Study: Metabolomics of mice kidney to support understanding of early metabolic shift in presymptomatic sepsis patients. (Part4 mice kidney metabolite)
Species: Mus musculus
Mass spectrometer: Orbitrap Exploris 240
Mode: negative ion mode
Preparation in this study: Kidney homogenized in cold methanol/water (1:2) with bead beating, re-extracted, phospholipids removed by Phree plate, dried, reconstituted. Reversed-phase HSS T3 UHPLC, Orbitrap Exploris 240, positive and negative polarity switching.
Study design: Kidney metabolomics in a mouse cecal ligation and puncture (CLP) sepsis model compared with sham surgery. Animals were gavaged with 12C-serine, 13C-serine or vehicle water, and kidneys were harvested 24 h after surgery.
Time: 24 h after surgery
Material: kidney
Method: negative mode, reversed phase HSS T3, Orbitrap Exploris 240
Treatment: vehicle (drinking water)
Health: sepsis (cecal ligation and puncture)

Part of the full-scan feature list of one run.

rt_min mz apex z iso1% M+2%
6.72 542.242 1.8e5 - - -
6.72 662.266 1.7e5 - - -
6.72 448.170 1.3e5 - - -
6.72 478.181 1.3e5 - - -
6.72 667.349 1.2e5 - - -
6.72 620.255 9.4e4 - - -
6.72 642.349 7.4e4 - - -
6.73 676.295 5.4e5 1 35 -
6.73 415.220 3.4e5 - - -
6.73 392.183 2.7e5 - - -
6.73 404.192 2.1e5 - - -
6.73 373.209 2.1e5 - - -
6.73 551.309 2.0e5 - - -
6.73 431.194 1.8e5 - - -
6.73 451.220 1.7e5 - - -
6.73 546.294 1.6e5 - - -
6.74 371.230 5.6e5 1 22 -
6.74 518.335 3.8e5 1 29 -
6.74 797.416 3.5e5 1 40 -
6.74 405.251 2.8e5 1 18 -
6.74 594.330 1.7e5 - - -
6.74 225.008 1.5e5 - - -
6.74 377.183 1.4e5 - - -
6.74 441.177 9.9e4 - - -
6.74 529.212 9.8e4 - - -
6.75 414.180 5.5e5 1 21 34
6.75 350.172 5.2e5 1 18 -
6.75 803.479 4.2e5 1 46 -
6.75 424.209 4.1e5 1 22 -
6.75 486.257 2.7e5 1 21 -
6.75 665.315 2.5e5 - - -
6.75 378.203 2.3e5 1 23 -
6.75 655.287 2.2e5 - - -
6.75 384.156 1.9e5 - - -
6.75 441.199 1.9e5 - - -
6.75 733.303 1.5e5 - - -
6.75 414.215 1.2e5 - - -
6.75 397.245 1.2e5 - - -
6.75 158.082 1.1e5 - - -
6.75 207.012 1.1e5 - - -
